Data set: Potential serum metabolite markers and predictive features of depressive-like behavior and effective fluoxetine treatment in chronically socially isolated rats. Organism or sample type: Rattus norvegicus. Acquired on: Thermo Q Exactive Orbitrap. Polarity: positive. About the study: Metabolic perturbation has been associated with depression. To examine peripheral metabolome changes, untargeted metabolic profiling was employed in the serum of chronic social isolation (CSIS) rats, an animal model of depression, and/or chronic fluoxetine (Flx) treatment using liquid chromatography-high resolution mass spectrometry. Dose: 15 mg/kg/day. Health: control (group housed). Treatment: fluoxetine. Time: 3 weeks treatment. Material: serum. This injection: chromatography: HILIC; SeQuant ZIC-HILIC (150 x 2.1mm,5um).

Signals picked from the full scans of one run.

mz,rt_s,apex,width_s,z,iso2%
202.070,366,4.7e4,20,-,-
80.037,366,2.8e4,97,-,-
134.121,366,2.0e4,20,-,-
301.171,369,1.3e6,34,1,-
60.045,369,8.6e5,47,-,-
316.136,369,5.7e5,20,1,-
128.107,369,4.0e5,23,1,-
84.081,369,3.7e5,64,-,-
358.294,369,3.3e5,13,-,-
127.039,369,2.7e5,46,-,-
258.133,369,2.1e5,17,1,-
294.171,369,1.9e5,24,-,-
83.052,369,1.4e5,27,-,-
294.168,369,1.4e5,17,-,-
466.174,369,1.3e5,13,-,-
156.065,369,1.1e5,17,-,-
248.148,369,7.8e4,17,-,-
73.537,369,7.6e4,20,-,-
356.278,369,6.8e4,13,-,-
294.176,369,6.2e4,27,-,-
198.112,369,6.0e4,20,-,-
323.153,369,5.4e4,27,-,-
228.159,369,5.2e4,30,-,-
300.168,369,5.0e4,27,-,-
315.093,369,4.8e4,17,-,-
238.074,369,4.1e4,17,-,-
212.128,369,2.8e4,23,-,-
244.190,369,2.7e4,27,-,-
214.143,369,2.6e4,33,-,-
199.107,369,2.4e4,20,-,-
384.049,369,2.3e4,17,-,-
628.535,369,2.3e4,67,-,-
113.107,373,1.5e6,17,1,-
150.091,373,4.4e5,23,-,-
342.263,373,4.1e5,17,1,-
123.055,373,3.9e5,129,-,-
168.102,373,9.2e4,17,-,-
202.143,373,7.7e4,17,-,-
145.060,373,4.6e4,23,-,-
97.039,373,3.8e4,60,-,-
180.138,373,3.5e4,17,-,-
200.128,373,2.8e4,27,-,-
105.044,373,2.2e4,70,-,-
176.128,376,8.6e5,17,1,-
221.036,376,5.7e5,17,1,33
185.059,376,4.8e4,17,-,-
143.118,376,3.5e4,43,-,-
156.138,379,1.4e5,23,-,-
373.110,379,9.9e4,20,-,-
368.154,379,8.7e4,13,-,-
330.263,379,6.2e4,20,-,-
144.138,379,4.1e4,40,-,-
328.247,379,3.0e4,20,-,-
116.107,382,4.8e5,17,-,-
124.087,382,1.5e5,17,-,-
174.149,382,1.2e5,17,-,-
83.080,382,9.1e4,50,-,-
269.095,382,8.6e4,17,-,-
740.519,382,6.6e4,20,-,-
742.534,382,5.4e4,30,-,-
96.044,382,4.1e4,20,-,-
714.503,382,2.5e4,17,-,-
104.107,386,1.6e6,17,-,-
316.247,386,1.2e6,13,1,-
211.069,386,6.6e5,17,1,-
160.097,386,1.6e5,17,-,-
175.086,386,8.4e4,23,-,-
193.059,386,6.7e4,20,-,-
690.504,386,5.3e4,23,-,-
258.206,386,4.4e4,13,-,-
254.112,386,3.6e4,17,-,-
168.123,386,2.6e4,80,-,-
769.553,386,2.5e4,20,-,-
314.232,389,1.1e6,13,1,-
480.277,389,8.1e5,13,-,-
74.060,389,2.8e5,17,-,-
398.053,389,2.4e5,17,-,-
191.062,389,2.4e5,17,-,-
141.010,389,1.9e5,17,-,-
125.107,389,1.8e5,20,-,-
254.108,389,1.0e5,20,-,-
256.098,389,1.0e5,20,-,-
256.100,389,7.8e4,30,-,-
233.128,389,6.8e4,30,-,-
256.109,389,3.7e4,30,-,-
516.298,392,6.0e5,10,1,-
158.154,392,3.5e5,13,-,-
358.185,392,2.4e5,13,-,-
157.060,392,1.4e5,13,-,-
210.087,392,1.4e5,26,-,-
111.055,392,9.2e4,36,-,-
63.522,392,5.1e4,17,-,-
716.519,392,4.0e4,17,-,-
193.041,396,6.5e5,13,1,29
436.159,396,5.3e5,10,-,-
218.138,396,3.1e5,13,-,-
142.122,396,2.9e5,20,-,-
181.041,396,2.1e5,20,-,-
152.026,396,1.4e5,23,-,-
328.320,396,9.6e4,23,-,-
